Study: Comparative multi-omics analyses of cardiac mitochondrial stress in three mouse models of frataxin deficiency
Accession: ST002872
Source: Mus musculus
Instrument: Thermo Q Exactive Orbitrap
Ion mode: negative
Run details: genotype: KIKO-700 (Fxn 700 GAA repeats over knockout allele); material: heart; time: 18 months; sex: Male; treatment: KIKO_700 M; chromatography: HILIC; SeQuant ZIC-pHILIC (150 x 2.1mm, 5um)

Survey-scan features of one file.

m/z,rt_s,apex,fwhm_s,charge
135.895,1017,8.2e4,67,-
291.027,1017,3.1e4,262,-
89.002,1017,1.5e4,15,-
94.030,1019,5.6e4,387,-
150.001,1019,2.5e4,22,-
189.041,1019,1.2e4,14,-
129.970,1019,1.2e4,27,-
175.040,1020,1.5e4,65,-
120.045,1020,1.4e4,36,-
206.010,1020,1.3e4,11,-
263.035,1021,6.7e4,161,-
144.045,1021,1.5e4,218,-
334.969,1021,1.5e4,67,-
149.061,1023,4.9e4,417,-
328.925,1023,3.9e4,102,-
118.927,1023,3.7e4,78,-
283.029,1023,3.6e4,106,-
153.056,1023,1.7e4,255,-
219.007,1023,1.5e4,78,-
374.961,1023,1.4e4,57,-
112.012,1023,1.3e4,31,-
200.955,1023,1.3e4,51,-
169.087,1024,2.0e4,296,-
394.906,1024,1.9e4,165,-
231.006,1024,1.4e4,90,-
137.003,1026,7.8e4,175,-
158.939,1026,1.3e4,57,-
434.928,1026,1.3e4,68,-
147.020,1027,1.5e5,420,-
125.024,1027,7.8e4,413,-
108.045,1027,5.9e4,414,-
165.056,1027,1.8e4,258,-
89.002,1027,1.5e4,40,-
132.900,1028,4.1e4,67,-
141.011,1028,1.8e4,140,-
114.934,1030,6.8e4,74,-
196.903,1030,3.9e4,80,-
358.943,1030,1.6e4,72,-
89.027,1031,3.3e4,51,-
119.039,1031,1.7e4,46,-
191.046,1031,1.4e4,42,-
177.034,1032,2.0e4,33,-
197.046,1032,1.3e4,45,-
117.929,1034,1.4e5,79,-
161.024,1034,3.6e4,241,-
440.946,1035,1.2e4,22,-
391.021,1036,4.2e4,365,-
181.051,1038,1.7e4,184,-
406.902,1039,1.9e4,98,-
137.044,1039,1.4e4,84,-
206.010,1042,2.4e4,12,-
161.036,1043,6.4e4,423,-
179.035,1043,4.4e4,294,-
89.027,1043,2.7e4,12,-
119.039,1043,1.4e4,10,-
299.007,1045,5.5e4,102,-
177.032,1045,3.0e4,48,-
143.021,1045,2.7e4,51,-
123.045,1045,2.5e4,291,-
216.088,1045,1.4e4,34,-
117.015,1045,1.3e4,55,-
108.997,1045,1.3e4,53,-
174.020,1045,1.3e4,7,-
282.958,1046,7.4e4,53,-
365.032,1046,2.0e4,55,-
114.030,1046,1.5e4,65,-
171.030,1046,1.5e4,111,-
286.974,1046,1.5e4,25,-
205.072,1046,1.3e4,91,-
260.976,1047,8.8e4,168,-
263.012,1047,4.0e4,33,-
204.971,1047,2.9e4,31,-
446.964,1047,2.2e4,27,-
141.023,1047,1.8e4,49,-
463.012,1047,1.7e4,56,-
207.009,1047,1.6e4,90,-
89.028,1047,1.5e4,12,-
258.913,1047,1.4e4,44,-
410.987,1047,1.4e4,16,-
146.966,1049,1.1e5,26,-
181.009,1049,5.7e4,60,-
364.961,1049,4.4e4,31,-
135.031,1049,3.2e4,7,-
381.009,1049,3.1e4,53,-
345.016,1049,2.1e4,34,-
100.986,1049,1.6e4,67,-
92.034,1049,1.6e4,231,-
143.991,1050,6.4e4,33,-
246.981,1050,5.1e4,40,-
118.969,1050,4.7e4,46,-
387.026,1050,3.5e4,26,-
261.017,1050,2.7e4,36,-
152.072,1050,1.8e4,259,-
128.031,1050,1.7e4,16,-
447.035,1050,1.5e4,33,-
